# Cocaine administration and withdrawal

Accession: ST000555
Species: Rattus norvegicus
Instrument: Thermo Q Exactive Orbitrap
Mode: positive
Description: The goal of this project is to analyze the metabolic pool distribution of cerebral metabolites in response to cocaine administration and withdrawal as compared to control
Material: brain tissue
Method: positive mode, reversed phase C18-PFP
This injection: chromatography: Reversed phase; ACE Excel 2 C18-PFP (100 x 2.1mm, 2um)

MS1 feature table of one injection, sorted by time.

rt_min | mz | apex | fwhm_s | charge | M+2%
2.47 | 642.9 | 4.3e4 | 4 | 1 | -
2.47 | 670.2 | 4.0e4 | 2 | 1 | -
2.47 | 436.6 | 3.9e4 | 3 | - | -
2.47 | 503.3 | 3.0e4 | 5 | - | -
2.48 | 218.1 | 6.6e4 | 2 | - | -
2.48 | 494.6 | 3.9e4 | 4 | - | -
2.48 | 370.4 | 3.8e4 | 5 | - | -
2.48 | 426.0 | 4.3e4 | 2 | 1 | -
2.49 | 761.5 | 1.1e5 | 2 | 1 | -
2.49 | 457.4 | 8.9e4 | 2 | 1 | -
2.49 | 307.1 | 7.5e4 | 2 | 1 | -
2.49 | 659.6 | 5.2e4 | 2 | - | -
2.49 | 820.3 | 3.8e4 | 3 | - | -
2.49 | 578.2 | 3.2e4 | 2 | - | -
2.49 | 312.1 | 3.2e4 | 3 | - | -
2.50 | 649.7 | 1.0e5 | 2 | 1 | -
2.50 | 435.9 | 1.1e5 | 2 | - | -
2.50 | 653.0 | 6.9e4 | 3 | - | -
2.52 | 348.2 | 6.1e4 | 2 | - | -
2.52 | 983.5 | 4.8e4 | 2 | - | -
2.52 | 487.3 | 3.4e4 | 1 | - | -
2.52 | 143.2 | 3.2e4 | 14 | - | -
2.52 | 179.2 | 5.5e4 | 2 | - | -
2.52 | 214.0 | 4.0e4 | 2 | - | -
2.52 | 624.3 | 3.6e4 | 2 | - | -
2.53 | 305.2 | 4.5e4 | 2 | - | -
2.53 | 359.2 | 1.1e5 | 2 | - | -
2.53 | 415.5 | 9.0e4 | 4 | - | -
2.53 | 797.4 | 5.2e4 | 3 | 1 | -
2.53 | 279.2 | 4.2e4 | 24 | - | -
2.53 | 295.2 | 4.1e4 | 3 | - | -
2.53 | 446.0 | 4.0e4 | 7 | - | -
2.53 | 486.3 | 4.0e4 | 3 | - | -
2.53 | 284.3 | 3.1e4 | 3 | - | -
2.54 | 414.1 | 1.1e5 | 2 | - | -
2.54 | 361.1 | 8.5e4 | 2 | - | -
2.54 | 358.1 | 7.9e4 | 2 | - | -
2.54 | 390.1 | 7.6e4 | 3 | - | -
2.54 | 432.3 | 5.7e4 | 2 | - | -
2.54 | 381.3 | 5.7e4 | 2 | - | -
